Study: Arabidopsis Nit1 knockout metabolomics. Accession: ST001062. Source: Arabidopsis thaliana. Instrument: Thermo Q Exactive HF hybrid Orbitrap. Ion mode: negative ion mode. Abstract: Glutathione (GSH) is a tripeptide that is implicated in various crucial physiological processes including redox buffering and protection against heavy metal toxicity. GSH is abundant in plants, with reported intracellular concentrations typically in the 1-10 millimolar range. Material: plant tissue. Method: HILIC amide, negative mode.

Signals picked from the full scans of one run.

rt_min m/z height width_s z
0.59 146.965 1.1e6 8 -
0.59 255.822 1.0e6 40 -
0.59 115.920 7.5e5 17 -
0.59 119.946 6.0e5 4 -
0.59 146.938 4.9e5 3 -
0.59 128.958 2.6e5 7 -
0.59 121.943 2.1e5 11 -
0.60 116.927 8.5e5 9 -
0.60 144.922 7.6e5 22 -
0.60 101.933 2.7e5 22 -
0.60 133.013 2.5e5 3 -
0.60 169.833 2.1e5 23 -
0.60 94.924 2.1e5 33 -
0.64 119.946 6.1e5 5 -
0.66 100.932 2.2e6 9 -
0.66 116.927 8.5e5 4 -
0.66 162.939 3.1e5 40 -
0.67 146.965 1.1e6 5 -
0.67 146.938 4.7e5 14 -
0.69 167.836 2.1e5 22 -
0.69 132.867 4.4e5 5 -
0.72 132.867 4.4e5 5 -
0.72 133.013 2.6e5 2 1
0.72 89.023 2.2e5 9 -
0.72 190.015 2.1e5 2 -
0.73 116.927 8.0e5 4 -
0.73 119.946 6.1e5 2 -
0.73 165.020 6.1e5 2 -
0.73 237.016 3.3e5 2 -
0.73 144.964 2.4e5 2 -
0.73 94.924 2.3e5 5 -
0.74 146.965 1.1e6 4 -
0.74 160.841 9.6e5 8 -
0.74 191.019 4.2e5 43 -
0.74 226.996 3.2e5 41 -
0.74 92.927 3.1e5 34 -
0.74 169.015 2.6e5 2 -
0.74 116.024 2.2e5 1 -
0.74 135.920 2.2e5 39 -
0.74 140.024 2.1e5 2 -
0.74 219.042 2.1e5 2 -
0.75 141.020 1.9e6 2 1
0.75 118.004 1.5e6 3 -
0.75 161.010 1.2e6 3 1
0.75 239.032 3.1e5 3 1
0.75 150.996 2.5e5 3 -
0.76 119.946 5.6e5 2 -
0.77 109.998 9.9e5 2 -
0.77 116.024 4.7e5 2 1
0.77 91.012 2.5e5 2 -
0.77 222.042 2.2e5 3 1
0.78 144.019 3.3e5 2 -
0.78 108.985 3.4e5 2 -
0.79 121.003 4.0e5 2 -
0.79 117.020 3.3e5 2 -
0.79 100.926 3.0e5 2 -
0.79 100.963 2.7e5 3 -
0.79 100.941 2.3e5 2 -
0.80 198.905 3.3e6 2 -
0.80 215.932 2.8e6 2 -
0.80 220.887 2.6e6 3 -
0.80 197.807 2.6e6 3 1
0.80 61.987 2.3e6 1 -
0.80 195.810 2.2e6 3 1
0.80 200.902 2.1e6 2 -
0.80 217.929 1.9e6 2 -
0.80 222.884 1.8e6 3 -
0.80 271.995 9.0e5 3 1
0.80 247.957 5.4e5 3 -
0.80 198.874 4.9e5 3 -
0.80 202.899 3.9e5 2 -
0.80 153.868 3.6e5 8 -
0.80 100.927 3.5e5 2 -
0.80 201.802 3.0e5 3 -
0.80 102.949 2.9e5 2 -
0.80 224.881 2.7e5 3 -
0.80 354.778 2.6e5 2 -
0.80 155.865 2.6e5 3 -
0.80 157.862 2.5e5 2 -
0.80 82.953 2.4e5 2 -
0.81 236.861 1.1e6 3 -
0.81 238.858 9.2e5 3 -
0.81 118.015 4.7e5 2 -
0.81 148.952 3.0e5 2 -
0.81 489.278 2.4e5 2 -
0.81 100.964 2.2e5 2 -
0.81 132.019 1.8e6 2 1
0.81 91.002 1.7e6 15 -
0.83 163.947 1.5e6 2 1
0.83 183.926 4.3e5 2 -
0.83 146.965 4.3e5 1 -
0.83 111.985 2.8e5 2 -
0.84 128.964 7.9e5 2 1
0.84 116.927 6.2e5 4 -
0.84 119.946 4.9e5 2 -
0.85 144.922 7.0e5 4 -
0.85 215.019 4.3e5 2 -
0.85 85.998 3.8e5 2 -
0.85 146.035 2.6e5 2 -
0.85 101.023 2.4e5 13 -
